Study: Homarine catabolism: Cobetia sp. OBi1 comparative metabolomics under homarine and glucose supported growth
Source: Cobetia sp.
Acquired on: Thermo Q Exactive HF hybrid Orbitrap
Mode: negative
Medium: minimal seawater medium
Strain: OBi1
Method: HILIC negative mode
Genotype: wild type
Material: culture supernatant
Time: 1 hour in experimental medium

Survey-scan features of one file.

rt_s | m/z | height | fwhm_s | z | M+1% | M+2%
78 | 285.271 | 6.3e4 | 7 | - | - | -
79 | 232.925 | 1.1e5 | 18 | - | - | -
79 | 239.095 | 7.5e4 | 13 | - | - | -
79 | 114.935 | 6.6e4 | 6 | - | - | -
79 | 136.948 | 8.6e4 | 6 | - | - | -
79 | 152.035 | 7.3e4 | 6 | - | - | -
80 | 148.051 | 4.8e5 | 8 | - | - | -
80 | 147.067 | 4.7e5 | 11 | - | - | -
80 | 110.035 | 4.5e5 | 6 | - | - | -
80 | 81.045 | 4.4e5 | 9 | - | - | -
80 | 150.067 | 4.2e5 | 6 | - | - | -
80 | 122.035 | 3.3e5 | 8 | - | - | -
80 | 134.035 | 3.1e5 | 9 | - | - | -
80 | 159.067 | 3.0e5 | 11 | - | - | -
80 | 154.947 | 2.9e5 | 52 | - | - | -
80 | 138.067 | 2.5e5 | 10 | - | - | -
80 | 173.083 | 2.4e5 | 7 | - | - | -
80 | 108.056 | 2.4e5 | 8 | - | - | -
80 | 175.062 | 2.3e5 | 11 | - | - | -
80 | 90.009 | 2.3e5 | 11 | - | - | -
80 | 135.067 | 2.3e5 | 11 | - | - | -
80 | 149.046 | 2.0e5 | 16 | - | - | -
80 | 172.062 | 2.0e5 | 11 | - | - | -
80 | 198.079 | 2.0e5 | 7 | - | - | -
80 | 189.078 | 2.0e5 | 14 | - | - | -
80 | 162.078 | 1.9e5 | 11 | - | - | -
80 | 116.025 | 1.6e5 | 13 | - | - | -
80 | 161.083 | 1.4e5 | 13 | - | - | -
80 | 174.078 | 1.4e5 | 11 | - | - | -
80 | 183.067 | 1.1e5 | 7 | - | - | -
80 | 128.034 | 1.0e5 | 6 | - | - | -
80 | 156.056 | 1.0e5 | 11 | - | - | -
80 | 72.992 | 8.7e4 | 9 | - | - | -
80 | 228.089 | 8.5e4 | 9 | - | - | -
80 | 146.035 | 8.5e4 | 10 | - | - | -
80 | 174.067 | 7.1e4 | 10 | - | - | -
80 | 160.051 | 6.8e4 | 9 | - | - | -
81 | 258.922 | 9.1e4 | 16 | - | - | -
82 | 194.940 | 1.0e5 | 22 | - | - | -
82 | 111.019 | 9.0e4 | 14 | - | - | -
82 | 123.920 | 6.4e4 | 11 | - | - | -
83 | 171.067 | 4.1e5 | 14 | - | - | -
83 | 186.078 | 3.6e5 | 11 | - | - | -
83 | 89.013 | 1.6e5 | 7 | - | - | -
83 | 200.094 | 1.4e5 | 10 | - | - | -
83 | 216.089 | 1.4e5 | 7 | - | - | -
83 | 135.056 | 1.3e5 | 11 | - | - | -
83 | 225.089 | 1.3e5 | 11 | - | - | -
83 | 201.078 | 1.2e5 | 11 | - | - | -
83 | 185.083 | 1.1e5 | 11 | - | - | -
83 | 210.079 | 9.7e4 | 7 | - | - | -
83 | 196.062 | 8.1e4 | 7 | - | - | -
83 | 281.249 | 7.7e4 | 7 | - | - | -
83 | 174.954 | 5.9e4 | 5 | - | - | -
84 | 238.072 | 2.3e5 | 6 | - | - | -
84 | 61.001 | 1.6e5 | 6 | - | - | -
84 | 209.085 | 1.4e5 | 4 | - | - | -
85 | 252.088 | 1.9e5 | 7 | - | - | -
85 | 95.975 | 1.1e5 | 15 | - | - | -
85 | 100.003 | 7.6e4 | 8 | - | - | -
86 | 131.036 | 4.5e5 | 15 | - | - | -
86 | 118.040 | 3.5e5 | 6 | - | - | -
86 | 168.989 | 1.8e5 | 6 | - | - | -
86 | 288.019 | 1.4e5 | 5 | - | - | -
86 | 294.066 | 1.3e5 | 6 | - | - | -
86 | 255.070 | 1.3e5 | 4 | - | - | -
87 | 281.119 | 3.5e5 | 7 | - | - | -
87 | 277.145 | 2.1e5 | 8 | - | - | -
87 | 281.140 | 2.0e5 | 10 | - | - | -
87 | 227.990 | 1.7e5 | 5 | - | - | -
87 | 278.006 | 1.7e5 | 6 | - | - | -
87 | 228.015 | 1.1e5 | 4 | - | - | -
87 | 195.139 | 1.0e5 | 6 | - | - | -
87 | 61.027 | 8.0e4 | 14 | - | - | -
88 | 293.176 | 4.6e5 | 9 | 1 | 21 | -
88 | 269.140 | 1.9e5 | 7 | - | - | -
88 | 211.036 | 1.5e5 | 6 | - | - | -
88 | 146.024 | 1.1e5 | 12 | - | - | -
88 | 289.054 | 1.1e5 | 6 | - | - | -
88 | 261.114 | 9.6e4 | 6 | - | - | -
89 | 199.170 | 2.4e5 | 84 | - | - | -
89 | 207.139 | 1.3e5 | 6 | - | - | -
89 | 327.182 | 8.3e4 | 4 | - | - | -
90 | 82.029 | 3.9e5 | 5 | - | - | -
90 | 124.051 | 3.3e5 | 5 | - | - | -
90 | 269.083 | 2.0e5 | 7 | - | - | -
90 | 255.103 | 1.7e5 | 4 | - | - | -
90 | 94.029 | 1.2e5 | 21 | - | - | -
90 | 61.017 | 1.2e5 | 7 | - | - | -
90 | 282.122 | 6.9e4 | 6 | - | - | -
90 | 281.151 | 4.8e5 | 7 | - | - | -
90 | 136.051 | 3.5e5 | 4 | - | - | -
90 | 144.056 | 2.5e5 | 3 | - | - | -
90 | 162.067 | 2.2e5 | 7 | - | - | -
90 | 233.020 | 2.1e5 | 4 | - | - | -
90 | 96.056 | 2.1e5 | 4 | - | - | -
90 | 266.104 | 2.0e5 | 6 | - | - | -
90 | 267.161 | 1.9e5 | 7 | - | - | -
90 | 146.072 | 1.8e5 | 7 | - | - | -
90 | 193.090 | 1.6e5 | 5 | - | - | -
90 | 185.154 | 1.4e5 | 6 | - | - | -
90 | 315.070 | 1.3e5 | 5 | - | - | -
90 | 243.102 | 1.0e5 | 9 | - | - | -
90 | 156.996 | 7.8e4 | 10 | - | - | -
91 | 251.108 | 3.8e5 | 5 | - | - | -
91 | 209.155 | 3.8e5 | 8 | - | - | -
91 | 213.150 | 3.7e5 | 6 | - | - | -
91 | 187.134 | 2.6e5 | 7 | - | - | -
91 | 227.129 | 1.2e5 | 5 | - | - | -
91 | 241.145 | 1.1e5 | 6 | - | - | -
95 | 63.961 | 4.6e5 | 5 | - | - | -
99 | 124.013 | 4.5e5 | 9 | - | - | -
100 | 123.990 | 4.0e5 | 10 | - | - | -
105 | 199.097 | 3.1e5 | 17 | - | - | -
106 | 185.027 | 3.4e5 | 4 | - | - | -
107 | 205.026 | 3.6e5 | 6 | - | - | -
107 | 200.986 | 3.1e5 | 4 | - | - | -
107 | 411.058 | 2.3e5 | 4 | - | - | -
108 | 155.071 | 3.1e5 | 8 | - | - | -
108 | 283.638 | 1.7e5 | 5 | - | - | -
108 | 167.107 | 1.3e5 | 11 | - | - | -
109 | 257.021 | 3.7e5 | 4 | - | - | -
109 | 171.067 | 3.2e5 | 4 | - | - | -
109 | 105.045 | 3.0e5 | 4 | - | - | -
109 | 300.182 | 2.7e5 | 6 | - | - | -
109 | 123.056 | 2.6e5 | 14 | - | - | -
109 | 211.007 | 2.2e5 | 10 | - | - | -
109 | 145.123 | 2.0e5 | 6 | - | - | -
110 | 372.973 | 4.4e5 | 10 | - | - | -
110 | 228.161 | 3.9e5 | 6 | - | - | -
110 | 139.022 | 3.3e5 | 8 | - | - | -
110 | 269.083 | 2.1e5 | 8 | - | - | -
110 | 72.008 | 2.1e5 | 15 | - | - | -
110 | 187.133 | 2.0e5 | 10 | - | - | -
110 | 183.012 | 2.0e5 | 4 | - | - | -
110 | 146.024 | 4.0e5 | 15 | - | - | -
110 | 249.977 | 3.5e5 | 36 | - | - | -
110 | 73.028 | 3.5e5 | 133 | - | - | -
110 | 163.076 | 3.0e5 | 8 | - | - | -
110 | 235.122 | 2.9e5 | 34 | - | - | -
110 | 71.013 | 1.6e5 | 8 | - | - | -
111 | 154.087 | 3.0e5 | 8 | - | - | -
111 | 220.976 | 3.0e5 | 8 | - | - | -
111 | 161.082 | 1.4e5 | 5 | - | - | -
112 | 170.028 | 4.6e5 | 9 | - | - | -
112 | 457.076 | 3.9e5 | 6 | - | - | -
112 | 155.988 | 2.8e5 | 7 | - | - | -
112 | 421.005 | 2.4e5 | 6 | - | - | -
112 | 169.123 | 1.6e5 | 10 | - | - | -
112 | 111.044 | 1.5e5 | 21 | - | - | -
112 | 125.060 | 1.4e5 | 28 | - | - | -
113 | 715.144 | 2.7e5 | 4 | - | - | -
113 | 79.956 | 2.0e5 | 12 | - | - | -
113 | 107.049 | 1.8e5 | 7 | - | - | -
113 | 199.736 | 1.5e5 | 4 | - | - | -
114 | 129.055 | 2.3e5 | 7 | - | - | -
114 | 180.033 | 2.0e5 | 5 | - | - | -
114 | 141.091 | 1.1e5 | 9 | - | - | -
115 | 168.030 | 4.0e5 | 6 | - | - | -
115 | 84.008 | 2.7e5 | 19 | - | - | -
115 | 172.991 | 1.7e5 | 6 | - | - | -
115 | 124.015 | 9.1e4 | 19 | - | - | -
116 | 222.056 | 1.9e5 | 7 | - | - | -
116 | 193.018 | 1.4e5 | 6 | - | - | -
117 | 159.102 | 3.0e5 | 9 | - | - | -
117 | 215.997 | 1.6e5 | 5 | - | - | -
117 | 296.143 | 1.6e5 | 12 | - | - | -
117 | 229.018 | 1.5e5 | 7 | - | - | -
117 | 121.051 | 1.4e5 | 6 | - | - | -
117 | 283.638 | 1.0e5 | 118 | - | - | -
118 | 82.040 | 4.7e5 | 9 | - | - | -
118 | 145.051 | 4.5e5 | 3 | - | - | -
118 | 224.035 | 3.3e5 | 14 | - | - | -
118 | 68.013 | 3.2e5 | 8 | - | - | -
118 | 111.055 | 2.4e5 | 8 | - | - | -
118 | 187.990 | 1.4e5 | 7 | - | - | -
118 | 337.331 | 1.1e5 | 34 | - | - | -
118 | 120.045 | 1.0e5 | 42 | - | - | -
118 | 137.035 | 1.0e5 | 6 | - | - | -
118 | 221.155 | 9.9e4 | 29 | - | - | -
118 | 161.060 | 9.5e4 | 7 | - | - | -
118 | 183.066 | 9.2e4 | 19 | - | - | -
119 | 226.011 | 4.6e5 | 6 | - | - | -
119 | 101.023 | 1.5e5 | 43 | - | - | -
120 | 326.188 | 1.3e5 | 26 | - | - | -
120 | 185.990 | 2.2e5 | 6 | - | - | -
120 | 436.935 | 1.6e5 | 9 | - | - | -
120 | 227.209 | 1.3e5 | 22 | - | - | -
121 | 238.072 | 4.1e5 | 9 | - | - | -
121 | 148.070 | 4.0e5 | 9 | - | - | -
121 | 163.040 | 3.5e5 | 6 | - | - | -
121 | 358.957 | 2.8e5 | 7 | - | - | -
121 | 64.000 | 1.5e5 | 28 | - | - | -
121 | 80.011 | 8.9e4 | 13 | - | - | -
122 | 214.145 | 3.4e5 | 6 | - | - | -
122 | 173.118 | 3.2e5 | 10 | - | - | -
122 | 187.061 | 1.9e5 | 11 | - | - | -
123 | 149.024 | 4.7e5 | 10 | - | - | -
123 | 198.056 | 4.6e5 | 9 | - | - | -
123 | 173.082 | 3.0e5 | 13 | - | - | -
